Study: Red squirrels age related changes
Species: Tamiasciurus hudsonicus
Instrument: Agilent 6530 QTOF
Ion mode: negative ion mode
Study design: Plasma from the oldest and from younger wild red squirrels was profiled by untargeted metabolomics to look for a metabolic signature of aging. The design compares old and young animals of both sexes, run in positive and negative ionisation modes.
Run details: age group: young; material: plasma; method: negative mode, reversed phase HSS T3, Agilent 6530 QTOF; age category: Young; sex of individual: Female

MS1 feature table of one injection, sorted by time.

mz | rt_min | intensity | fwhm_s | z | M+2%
162.839 | 5.77 | 5.4e3 | 11 | - | -
228.042 | 5.77 | 3.1e3 | 5 | - | -
250.025 | 5.77 | 3.0e3 | 5 | - | -
164.835 | 5.77 | 2.0e3 | 9 | - | -
160.842 | 5.78 | 6.2e3 | 11 | - | -
367.065 | 5.78 | 2.6e3 | 7 | - | -
169.992 | 5.78 | 1.3e3 | 9 | - | -
255.822 | 5.79 | 2.4e3 | 92 | - | -
151.040 | 5.79 | 1.3e3 | 5 | - | -
164.928 | 5.82 | 1.9e3 | 65 | - | -
250.071 | 5.84 | 5.1e3 | 6 | 1 | -
265.074 | 5.84 | 1.4e3 | 8 | - | -
363.109 | 5.85 | 1.2e3 | 6 | - | -
159.066 | 5.87 | 6.3e3 | 5 | 1 | -
222.977 | 5.88 | 1.2e3 | 9 | - | -
233.008 | 5.89 | 1.8e3 | 8 | - | -
121.029 | 5.90 | 1.9e3 | 9 | - | -
188.092 | 5.92 | 6.8e3 | 6 | - | -
224.091 | 5.92 | 1.3e3 | 4 | - | -
175.097 | 5.99 | 4.1e3 | 5 | 1 | -
213.983 | 6.00 | 1.1e3 | 6 | - | -
252.086 | 6.05 | 1.4e3 | 4 | - | -
197.037 | 6.13 | 1.6e3 | 5 | - | -
190.929 | 6.16 | 1.2e3 | 7 | - | -
175.097 | 6.20 | 2.5e3 | 5 | - | -
397.078 | 6.31 | 4.9e3 | 6 | 1 | -
220.061 | 6.32 | 4.4e3 | 5 | - | -
199.058 | 6.33 | 1.3e3 | 5 | - | -
242.944 | 6.37 | 1.4e3 | 63 | - | -
364.105 | 6.41 | 1.5e3 | 6 | - | -
207.930 | 6.41 | 1.4e3 | 163 | - | -
299.069 | 6.43 | 3.5e3 | 5 | - | -
267.054 | 6.45 | 2.7e3 | 5 | 1 | 32
289.036 | 6.45 | 1.5e3 | 5 | - | -
429.116 | 6.50 | 2.3e3 | 5 | 1 | -
419.088 | 6.50 | 1.4e3 | 5 | - | -
397.106 | 6.51 | 3.6e3 | 5 | 1 | 37
189.029 | 6.56 | 1.6e3 | 6 | - | -
199.059 | 6.57 | 2.9e3 | 4 | - | -
190.050 | 6.59 | 2.1e3 | 7 | - | -
250.083 | 6.60 | 4.4e3 | 4 | - | -
307.045 | 6.61 | 1.2e3 | 4 | - | -
317.076 | 6.61 | 2.6e3 | 5 | - | -
233.042 | 6.66 | 4.0e3 | 5 | - | -
59.015 | 6.66 | 1.2e3 | 5 | - | -
223.014 | 6.66 | 2.2e3 | 6 | - | -
207.836 | 6.70 | 1.9e3 | 102 | - | -
361.149 | 6.73 | 1.5e3 | 6 | - | -
381.111 | 6.74 | 3.6e3 | 5 | 1 | 44
413.122 | 6.74 | 3.3e3 | 5 | 1 | -
403.093 | 6.74 | 1.6e3 | 5 | - | -
239.142 | 6.74 | 1.4e3 | 6 | - | -
283.134 | 6.75 | 4.2e3 | 5 | 1 | -
480.190 | 6.82 | 2.4e3 | 4 | 1 | 35
241.119 | 6.82 | 2.4e3 | 5 | - | -
283.083 | 6.83 | 1.7e3 | 5 | - | -
242.943 | 6.86 | 1.4e3 | 14 | - | -
192.066 | 6.88 | 3.6e3 | 5 | - | -
164.928 | 6.90 | 1.8e3 | 39 | - | -
140.986 | 6.98 | 3.4e3 | 223 | - | -
240.085 | 6.99 | 2.2e3 | 4 | - | -
163.039 | 7.05 | 3.8e3 | 5 | 1 | -
182.083 | 7.09 | 1.9e3 | 5 | - | -
167.035 | 7.12 | 2.0e3 | 6 | - | -
174.956 | 7.13 | 6.5e3 | 189 | - | -
205.839 | 7.13 | 2.1e3 | 95 | - | -
175.097 | 7.14 | 1.2e3 | 5 | - | -
413.174 | 7.17 | 1.8e3 | 5 | - | -
423.204 | 7.17 | 1.2e3 | 3 | - | -
206.082 | 7.21 | 1.5e3 | 6 | - | -
207.051 | 7.21 | 1.6e3 | 41 | - | -
143.071 | 7.22 | 2.8e3 | 7 | - | -
159.066 | 7.23 | 2.1e3 | 6 | - | -
199.008 | 7.24 | 5.1e3 | 18 | - | -
225.010 | 7.24 | 1.3e3 | 5 | - | -
223.014 | 7.25 | 3.4e3 | 6 | - | -
353.101 | 7.25 | 2.3e3 | 4 | - | -
121.065 | 7.25 | 1.9e3 | 5 | - | -
295.015 | 7.25 | 1.3e3 | 4 | - | -
331.117 | 7.26 | 3.4e3 | 5 | 1 | -
201.031 | 7.26 | 2.1e3 | 5 | - | -
301.031 | 7.26 | 1.6e3 | 6 | - | -
240.085 | 7.33 | 7.0e3 | 5 | - | -
230.056 | 7.33 | 3.4e3 | 5 | - | -
208.074 | 7.33 | 3.2e3 | 5 | - | -
130.087 | 7.33 | 2.7e3 | 5 | - | -
345.201 | 7.34 | 1.3e3 | 4 | - | -
232.056 | 7.34 | 1.2e3 | 3 | - | -
232.052 | 7.35 | 1.2e3 | 4 | - | -
257.819 | 7.38 | 1.9e3 | 79 | - | -
197.023 | 7.47 | 1.5e3 | 56 | - | -
301.093 | 7.51 | 2.6e3 | 6 | - | -
215.033 | 7.53 | 1.6e3 | 70 | - | -
403.093 | 7.55 | 2.9e3 | 4 | - | -
191.073 | 7.55 | 1.5e3 | 5 | - | -
435.106 | 7.55 | 1.1e3 | 4 | - | -
413.122 | 7.56 | 5.7e3 | 5 | 1 | -
199.097 | 7.56 | 1.5e3 | 4 | - | -
429.089 | 7.56 | 1.3e3 | 2 | - | -
204.066 | 7.56 | 7.3e3 | 5 | 1 | -
